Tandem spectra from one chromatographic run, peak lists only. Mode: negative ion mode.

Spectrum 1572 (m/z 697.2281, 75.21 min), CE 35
peak_mz	I(rel)
480.4117	9999
581.6019	8583
480.4385	7338
575.4590	6445
282.8073	4360
217.1048	4284
381.0169	4023
242.0661	3864
381.0454	3664
552.3139	3642
581.9036	3366
581.2469	3361
242.0120	3310
552.6179	3291
516.6899	3230
279.9573	3012
203.8840	2961
216.1875	2915
276.3313	2898
216.1582	2829
480.5614	2739
276.2452	2680
502.8272	2629
441.9537	2614
590.2886	2595
455.0033	2524
502.5301	2514
203.8541	2422

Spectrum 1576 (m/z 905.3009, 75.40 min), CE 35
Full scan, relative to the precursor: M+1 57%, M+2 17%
peak_mz	I(rel)
887.2946	9999
875.2961	4606
480.4134	742
526.2047	696
650.0343	430
552.5237	428
480.4565	396
502.2791	327
409.2769	301
760.7507	299
736.0482	290
409.2457	283
453.6718	271
688.4818	253
868.2665	240
315.7011	224
526.1129	223
760.4944	222
867.9398	219
408.9585	218
803.3705	217
589.3611	203
409.1954	202

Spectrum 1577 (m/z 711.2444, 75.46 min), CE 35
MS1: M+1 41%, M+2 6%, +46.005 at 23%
peak_mz	I(rel)
279.2331	9999
280.2365	8056
535.1956	3552
480.4589	2741
502.2921	1570
460.4391	977
535.2678	842
461.9977	828
584.3434	799
460.3353	732
418.9738	720
613.5831	702
665.7441	699
280.3038	676
308.3397	671
210.1224	667
212.8537	665
526.4391	654
460.7086	649
461.9498	649
400.7004	648
666.3082	647
665.9101	626
584.4331	622
480.3625	618
208.9358	611
208.9524	607
479.4462	597

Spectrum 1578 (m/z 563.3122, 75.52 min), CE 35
peak_mz	I(rel)
503.2919	9999
269.0459	7094
480.4604	3686
504.2939	2986
270.0490	1672
409.2809	1612
404.8793	931
215.9543	857
276.7047	828
231.2242	742
275.9445	738
520.6095	698
312.1231	664
240.7926	651
520.6936	638
418.8329	602
250.1283	575
231.1775	570
275.8366	561
418.7346	558
391.7499	553
418.7859	550
418.7459	547
275.9743	542
252.9552	541
520.7789	526
312.1033	509
553.5345	498

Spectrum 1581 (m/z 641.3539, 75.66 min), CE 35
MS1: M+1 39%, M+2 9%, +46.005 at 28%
peak_mz	I(rel)
624.3473	9999
623.3454	9633
480.4297	4069
211.1338	2308
535.4985	2020
409.2538	2002
424.9961	1638
274.7116	1197
197.2399	1175
383.2357	1111
250.8693	1072
313.2130	1052
313.1738	1047
396.8687	1039
396.7490	1033
288.0708	981
308.7895	975
373.1106	970
287.9452	940
308.7686	894
313.1313	866
210.9357	855
210.9557	831
326.7896	829
211.0872	824
580.8355	822
458.6974	818
279.8550	793

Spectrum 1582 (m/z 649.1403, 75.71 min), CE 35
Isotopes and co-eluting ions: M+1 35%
peak_mz	I(rel)
605.1517	9999
480.4605	8256
381.0521	5361
409.2774	4333
334.8649	3315
190.1003	2445
240.1169	2213
452.9508	2157
472.9109	2125
374.4572	1854
228.2315	1836
353.9393	1794
268.2714	1527
177.0852	1503
228.2592	1503
165.0918	1400
354.0470	1321
367.7452	1321
361.4033	1299
561.5440	1299
353.8691	1199
177.0745	1143

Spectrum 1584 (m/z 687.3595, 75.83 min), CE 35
peak_mz	I(rel)
280.2368	9999
480.4372	9457
279.2337	8954
650.0338	5844
526.1744	4697
381.0231	4401
409.2552	4231
460.4281	3925
357.4356	3840
613.6513	3391
364.3582	3169
409.2755	2456
515.7675	2455
504.0754	2417
375.3241	2348
557.1172	2274
516.1925	2214
683.4026	2204
526.0659	2175
683.6064	2108
650.1782	2063
413.1396	2048
413.0180	2031
613.4457	1907
503.3163	1905
413.0710	1877
503.3763	1867
503.8378	1866

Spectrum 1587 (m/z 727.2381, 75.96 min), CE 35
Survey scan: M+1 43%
peak_mz	I(rel)
551.1921	9999
501.1561	4653
552.1953	3506
502.1593	1492
519.1667	929
515.1713	898
533.1814	732
537.1761	645
395.1137	622
553.1979	522
371.1137	510
353.1033	437
341.1036	350
457.1657	349
516.1756	341
503.1693	328
683.2509	327
409.1302	321
520.1696	276
534.1852	275
709.2280	246
538.1804	226

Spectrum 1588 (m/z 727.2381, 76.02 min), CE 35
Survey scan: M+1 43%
peak_mz	I(rel)
553.1996	9999
503.1627	8271
480.4503	7055
552.5178	6264
288.6966	1858
236.2923	1825
617.7562	1667
634.7352	1590
373.9473	1546
226.2256	1545
550.2109	1543
490.4527	1461
257.9875	1454
384.6672	1449
354.1480	1445
404.6693	1428
366.3542	1416
230.2215	1415
637.9559	1404
366.2009	1388
358.1737	1350
420.2787	1329
281.8684	1312
544.2106	1306
526.0659	1302
339.9965	1290
461.7021	1279
468.4120	1278

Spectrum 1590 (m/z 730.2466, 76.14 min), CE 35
peak_mz	I(rel)
409.2849	9999
425.0204	9184
553.1949	8534
334.8669	8315
480.4435	7348
311.2001	5981
675.4350	5639
502.2933	5458
373.3914	5082
487.2218	5048
236.8860	4917
581.5282	4899
203.0644	4831
467.0194	4829
581.1099	4794
549.6136	4682
675.5573	4553
694.9505	4411
201.9356	4399
643.5604	4348
625.9446	4321
327.8141	4299
311.1606	4243
371.9093	4238
235.0566	4187
552.8429	4143
209.1417	4079
276.7204	4025

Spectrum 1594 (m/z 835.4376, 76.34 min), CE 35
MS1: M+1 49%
peak_mz	I(rel)
323.1762	9999
817.4315	6005
480.4535	3230
261.1624	2651
409.2785	2191
357.6949	1135
787.2230	1066
764.6196	1055
299.0816	1025
464.4817	1019
581.5461	928
263.3036	920
357.7518	915
639.8522	914
480.5197	914
650.1501	909
816.9727	900
617.4790	887
433.4259	886
671.7824	879
787.0701	862
640.2582	848
299.0090	846
355.9635	833
617.5814	809
327.8274	808
617.6413	804
302.9380	769

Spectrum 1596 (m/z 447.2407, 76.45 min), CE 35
peak_mz	I(rel)
301.2026	9999
211.1340	6479
291.8568	1681
268.8812	1145
247.0217	1114
221.1227	1084
211.1552	1052
386.6719	1048
247.0437	1028
215.0069	971
133.8559	936
246.9667	899
418.7140	878
268.8384	832
156.1967	824
186.1425	818
301.0936	804
133.8702	800
243.7420	729
186.1157	719

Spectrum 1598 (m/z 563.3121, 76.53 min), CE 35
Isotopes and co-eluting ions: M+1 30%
peak_mz	I(rel)
503.2913	9999
504.2953	1257
269.0460	366

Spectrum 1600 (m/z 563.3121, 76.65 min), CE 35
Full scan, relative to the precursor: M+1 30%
peak_mz	I(rel)
503.2918	9999
504.2956	2308

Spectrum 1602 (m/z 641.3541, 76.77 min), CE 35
peak_mz	I(rel)
624.3494	9999
480.4272	3574
480.4658	3349
312.2630	2593
577.2563	2003
613.8723	1793
345.9705	1605
381.0330	1538
323.3046	1532
441.8022	1450
479.8057	1435
381.0732	1366
381.0571	1359
183.9968	1338
565.2371	1288
565.0140	1284
593.6588	1269
328.7250	1227
577.5674	1195
380.9143	1178
445.7339	1133
323.3637	1111
346.0002	1089
593.5185	1083
189.1801	1023

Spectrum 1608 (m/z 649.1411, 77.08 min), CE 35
peak_mz	I(rel)
605.1533	9999
480.4199	9169
502.2636	5390
381.1519	3755
334.8351	3608
481.4705	3542
376.9455	3112
581.6368	3073
568.0092	2440
484.2147	2364
483.8617	2256
396.3632	2163
502.1644	2023
613.9442	1930
213.8265	1806
486.6508	1742
526.2686	1572
449.7621	1551
567.8274	1531
244.7917	1522
396.2077	1459
396.4601	1456

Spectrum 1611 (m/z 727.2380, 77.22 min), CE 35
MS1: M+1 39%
peak_mz	I(rel)
480.4492	9999
551.1917	9647
501.1528	5034
409.2697	4419
502.2831	3740
381.0464	3737
448.3290	2719
230.2150	2571
502.2185	2304
279.9727	2134
232.1891	2102
291.1177	1991
396.4607	1981
560.8907	1970
623.5707	1955
612.2327	1949
556.9183	1925
551.8600	1867
303.0534	1832
596.7773	1787
223.8408	1766
585.9536	1763
355.4237	1738
632.8257	1736
292.1421	1723
585.8616	1714
221.2690	1701
302.9375	1666

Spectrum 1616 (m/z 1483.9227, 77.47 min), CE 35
peak_mz	I(rel)
1381.2629	9999
736.6890	8041
480.4584	7802
920.8552	5912
1288.9955	4775
1004.5608	3415
1250.6056	3095
1367.6819	3088
886.8950	2802
887.1234	2800
1251.0099	2780
1130.7371	2773
686.6830	2668
741.0356	2663
886.5997	2634
1460.7794	2617
479.9185	2459
690.4283	2459
409.3325	2436
556.8557	2392
1130.0463	2302
1461.3701	2296
741.5305	2293
884.1943	2210
741.8381	2164
538.0440	2162
1131.0057	2047
538.1963	2029

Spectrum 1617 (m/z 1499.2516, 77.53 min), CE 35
peak_mz	I(rel)
1381.3230	9999
1105.0839	9960
1004.6212	6537
1232.8716	4431
1471.3892	3374
650.3687	2746
1381.6973	2571
1380.8617	2390

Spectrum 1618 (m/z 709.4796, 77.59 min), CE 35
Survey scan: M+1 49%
peak_mz	I(rel)
279.2331	9999
280.2363	1548
447.2509	939
381.0648	442
528.6788	269
613.6916	233
315.7486	215

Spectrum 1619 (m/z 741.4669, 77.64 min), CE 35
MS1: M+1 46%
peak_mz	I(rel)
505.2577	9999
277.2171	1827
381.0691	1387
279.2328	1184
439.4638	880
613.7025	825
630.9688	746
604.5930	728
218.7949	592
268.0989	584
649.8895	569
418.7969	508
427.5090	503
505.1640	484
577.4216	475
214.2615	449
268.1221	446
303.1819	441
200.1195	431
262.9621	428
490.1580	427
383.6859	426
348.2429	401
268.0446	399
249.0496	396
383.7857	395
409.2617	395
248.9443	389

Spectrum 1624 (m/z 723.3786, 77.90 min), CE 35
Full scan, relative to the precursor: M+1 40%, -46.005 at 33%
peak_mz	I(rel)
677.3755	9999
381.0476	1666
502.2890	1379
334.8604	1175
480.4425	1166
221.0090	1108
431.9857	781
227.7627	737
381.0047	688
233.0309	673
432.1236	643
442.9995	636
581.5112	612
443.7969	611
443.9807	589
491.5284	571
282.7472	561
650.2123	556
653.4070	556
350.3008	536
227.8147	532
676.7230	504
380.9498	483
199.8447	482
677.6116	460
416.7951	444
653.5114	442
389.0518	438

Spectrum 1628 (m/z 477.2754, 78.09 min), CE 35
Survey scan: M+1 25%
peak_mz	I(rel)
279.2330	9999

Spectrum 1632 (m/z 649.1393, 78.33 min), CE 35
peak_mz	I(rel)
605.1547	9999
334.8668	4877
480.4564	4414
539.2501	2966
502.2705	2583
628.0345	2536
226.7873	2297
358.7705	2270
502.4545	2118
450.1809	2088
359.7547	2074
238.8286	2042
450.4204	1986
613.7449	1897
226.7742	1889
319.3000	1887
172.0229	1885
613.6744	1880
212.0432	1826
539.8853	1802
172.0364	1782
212.0230	1754
226.7595	1754
516.3988	1703
552.2462	1665
359.7098	1633
226.8624	1625
230.9520	1588

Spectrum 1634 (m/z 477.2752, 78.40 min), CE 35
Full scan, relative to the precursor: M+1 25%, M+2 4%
peak_mz	I(rel)
279.2332	9999
280.2368	1492

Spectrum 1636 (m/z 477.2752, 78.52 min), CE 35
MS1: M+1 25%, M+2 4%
peak_mz	I(rel)
280.2365	9999
279.2332	3269
281.2395	2917
253.2171	950
409.2858	467
334.8689	425
424.2583	328
315.7365	269
449.1126	235

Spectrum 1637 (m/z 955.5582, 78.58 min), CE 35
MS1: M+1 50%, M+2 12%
peak_mz	I(rel)
736.7050	9999
480.4631	9291
850.0333	7050
409.2873	5844
613.9227	4106
816.8891	3691
651.4163	2968
647.8406	2610
532.4951	2276
368.6899	2252
650.8936	2103
610.0887	2077
433.8285	2068
651.6736	2007
368.7644	1975
655.0824	1943
613.7356	1924
530.2324	1784
655.2899	1730
356.3995	1725
647.9363	1704
441.9738	1680
651.0188	1662
849.7457	1651
645.2952	1642
442.0938	1634
356.3797	1615
347.9775	1597

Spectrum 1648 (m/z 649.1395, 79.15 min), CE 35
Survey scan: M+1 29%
peak_mz	I(rel)
480.4665	9999
605.1547	9848
613.9331	7148
502.3090	5034
614.0980	2296
478.8281	1930
441.9933	1805
462.3895	1781
462.4650	1682
581.6549	1526
581.7447	1516
177.7948	1500
479.0583	1477
442.0530	1467
441.9054	1448
194.1808	1412
613.6429	1410
462.5000	1343

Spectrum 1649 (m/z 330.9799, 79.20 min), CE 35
peak_mz	I(rel)
313.2203	9999
227.2127	1780
223.7719	1075
84.9705	1004
81.0782	984
92.9246	983
309.8721	781
84.0833	768
170.0119	749
84.9626	747
119.0504	726
121.8393	689
113.8514	685
285.1866	684
223.7927	682
328.8250	669
121.8554	641
127.9270	631
84.9724	630

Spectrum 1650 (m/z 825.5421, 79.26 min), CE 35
peak_mz	I(rel)
765.5220	9999
480.4467	1115
789.2952	657
334.8564	612
764.5206	553
300.7156	365
588.4117	361
771.8333	352
221.1320	329
240.1701	287
772.3729	280
674.7357	264
429.3381	257
717.7001	248
249.9237	246
718.1318	234
498.5220	216
718.4270	209
498.3833	205

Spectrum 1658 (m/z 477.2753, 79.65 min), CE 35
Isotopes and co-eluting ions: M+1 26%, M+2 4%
peak_mz	I(rel)
279.2325	9999
280.2361	1572
197.0348	264

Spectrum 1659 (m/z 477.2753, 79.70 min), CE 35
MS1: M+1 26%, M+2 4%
peak_mz	I(rel)
279.2332	9999
280.2368	1681

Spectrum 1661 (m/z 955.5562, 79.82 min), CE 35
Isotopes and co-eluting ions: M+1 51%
peak_mz	I(rel)
480.4343	9999
949.8076	9618
920.8325	9540
875.6766	8666
825.6705	7284
734.5035	7240
825.0419	6152
357.0483	5883
761.9918	5722
395.0092	5439
581.9329	5366
374.6857	5248
357.2031	4875
875.5075	4792
734.2321	4765
487.2111	4719
581.5235	4594
406.7910	4575
762.3679	4526
394.9503	4365
825.4615	3979
951.1749	3894
950.0400	3884
395.1067	3857
949.2222	3820

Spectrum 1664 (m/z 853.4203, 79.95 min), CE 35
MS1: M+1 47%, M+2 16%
peak_mz	I(rel)
480.4489	9999
735.3959	7885
502.2903	6469
409.2734	5483
850.0198	5434
736.6735	5180
315.7257	4389
791.4198	3073
685.3481	2937
634.8553	2854
581.2064	2568
367.1585	2207
849.2890	2142
689.8815	2114
634.9328	2108
689.7916	2021
308.8005	1961
420.9806	1891
689.0384	1803
526.0106	1760
270.1651	1728
736.1832	1720
282.1643	1710
849.8968	1677
270.2385	1666
634.7449	1572
850.3014	1554
367.1340	1446

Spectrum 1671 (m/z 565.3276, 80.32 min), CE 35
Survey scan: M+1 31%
peak_mz	I(rel)
505.3070	9999
506.3107	2333
279.2332	510

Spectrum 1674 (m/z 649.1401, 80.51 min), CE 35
peak_mz	I(rel)
605.1530	9999
502.2858	4589
381.0342	3884
581.6204	3884
480.4690	3816
425.0114	3559
466.9629	3103
480.4274	2676
377.1196	2534
386.3646	2414
243.7444	2295
581.2458	2241
480.3621	2203
259.7845	2016
396.7092	1893
386.2593	1800
243.9332	1775
192.1930	1734
614.1564	1667
243.7949	1633
377.0662	1626

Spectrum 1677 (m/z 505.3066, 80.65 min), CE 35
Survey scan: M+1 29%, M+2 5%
peak_mz	I(rel)
279.2330	9999
243.0774	284

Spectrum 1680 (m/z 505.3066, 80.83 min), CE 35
peak_mz	I(rel)
280.2366	9999
279.2333	5458
480.4498	2976
334.8562	2027
381.0457	1936
142.8528	867
424.0883	822
142.8491	791
382.0037	666
424.1568	617
125.9957	579
271.2364	576
424.2459	550
280.1248	537
271.0944	535
171.1072	521
129.9732	509
171.1380	500
279.2534	486
183.9032	485
409.1108	475
183.9178	467
162.8862	459
279.1948	445
125.9930	444
142.8262	440

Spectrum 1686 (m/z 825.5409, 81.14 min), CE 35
peak_mz	I(rel)
765.5225	9999
736.6759	658
764.5145	459
334.8523	373
502.2782	330

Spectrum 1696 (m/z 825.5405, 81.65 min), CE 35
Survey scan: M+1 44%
peak_mz	I(rel)
766.5271	9999
765.5217	3029
480.4428	1800
552.4998	1140
502.2804	1103
736.6764	1025
460.4327	903
778.0001	540
728.3654	534
801.6708	509
581.1165	508
764.8758	500
570.5911	495
552.3568	425
570.2155	412
778.3094	407
286.0506	398
648.4189	394
652.4960	391
631.8607	390
613.6330	386
473.4592	382
648.3480	377
580.8006	375
286.0937	375
778.4726	363
420.8949	363
253.2087	341

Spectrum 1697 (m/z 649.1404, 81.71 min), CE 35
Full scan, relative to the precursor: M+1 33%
peak_mz	I(rel)
480.4274	9999
605.1544	8559
552.4893	7665
502.2649	5878
381.0259	4702
334.8441	4545
525.8528	2888
525.7809	2842
323.6567	2529
428.9033	2192
363.9814	2107
319.2953	2095
200.2194	2079
365.9134	1893
431.2461	1893
364.0471	1698
364.0121	1642

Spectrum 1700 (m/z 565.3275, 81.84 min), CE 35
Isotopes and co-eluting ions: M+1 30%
peak_mz	I(rel)
505.3059	9999
506.3094	8788
507.3126	252

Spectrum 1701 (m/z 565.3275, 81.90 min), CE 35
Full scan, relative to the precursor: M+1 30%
peak_mz	I(rel)
505.3070	9999
506.3119	3034
279.2336	360
507.3150	334

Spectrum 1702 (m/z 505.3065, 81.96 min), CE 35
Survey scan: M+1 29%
peak_mz	I(rel)
279.2331	9999
280.2367	978
225.0665	393

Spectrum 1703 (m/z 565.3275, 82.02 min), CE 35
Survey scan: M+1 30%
peak_mz	I(rel)
507.3112	9999
552.4919	5629
480.4324	4411
409.2546	3183
182.1895	1947
526.2316	1777
163.0872	1775
493.0431	1676
552.0278	1620
381.0422	1550
394.6795	1545
163.2121	1540
526.3033	1511
367.2053	1468
380.9409	1383
509.1197	1371
350.7493	1350
172.8752	1348
152.8993	1324
552.3304	1324
508.6096	1318
183.0148	1255
163.0785	1224
367.0408	1220
352.0791	1212
350.7751	1146
555.0776	1140
495.3369	1132

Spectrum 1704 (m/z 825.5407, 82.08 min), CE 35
peak_mz	I(rel)
765.5220	9999
736.6447	465
480.4486	253
764.5242	247
502.2635	243
356.4381	211

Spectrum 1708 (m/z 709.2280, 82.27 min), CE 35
peak_mz	I(rel)
279.2331	9999
447.2530	886
515.1689	445
552.5146	357
409.2748	303
471.1739	260

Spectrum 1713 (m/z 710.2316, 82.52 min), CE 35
peak_mz	I(rel)
279.2331	9999
515.1713	3020
471.1819	972
447.2511	889
502.2696	302
334.8476	285
598.2500	206

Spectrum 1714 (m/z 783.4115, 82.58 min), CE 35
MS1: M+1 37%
peak_mz	I(rel)
749.4276	9999
237.1628	4763
249.1858	4553
736.6699	2269
409.2647	1750
695.3842	1595
517.2379	1080
253.0925	801
560.8083	683
438.8588	615
259.7586	569
652.1529	568
344.9465	565
343.9488	560
300.7462	551
695.0612	540
598.6916	539
749.6680	522
491.4826	507
591.0694	505
259.7871	501
451.8016	491
338.1794	471
380.1988	470
542.0743	469
581.3371	464
581.8344	458
344.9958	450

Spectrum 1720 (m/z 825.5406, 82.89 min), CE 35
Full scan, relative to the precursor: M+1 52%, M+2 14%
peak_mz	I(rel)
765.5225	9999
552.5193	385

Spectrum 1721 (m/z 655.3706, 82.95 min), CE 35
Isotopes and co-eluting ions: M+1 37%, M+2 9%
peak_mz	I(rel)
423.1874	9999
552.5225	3022
502.2894	1700
405.1745	1529
409.2780	1404
526.2311	940
421.3285	721
613.6528	680
198.1626	674
459.4572	673
368.2418	643
323.3500	629
599.4704	571
423.1137	545
552.3174	528
441.8730	527
247.9641	526
602.0819	525
627.5215	519
649.7330	516
482.1682	512
400.7071	511
441.8281	509
525.7889	506
378.8007	487
599.2009	483
410.0630	479
599.0651	478

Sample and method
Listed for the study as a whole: Petroselinum crispum, blank sample
Instrument: LTQ-FT (Thermo Fisher Scientific)
This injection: tissue: shoot; organism: Petroselinum crispum; treatment: greenhouse grown, 15N labeled; cultivar: Paramount
Project: LC-MS analysis of parsley
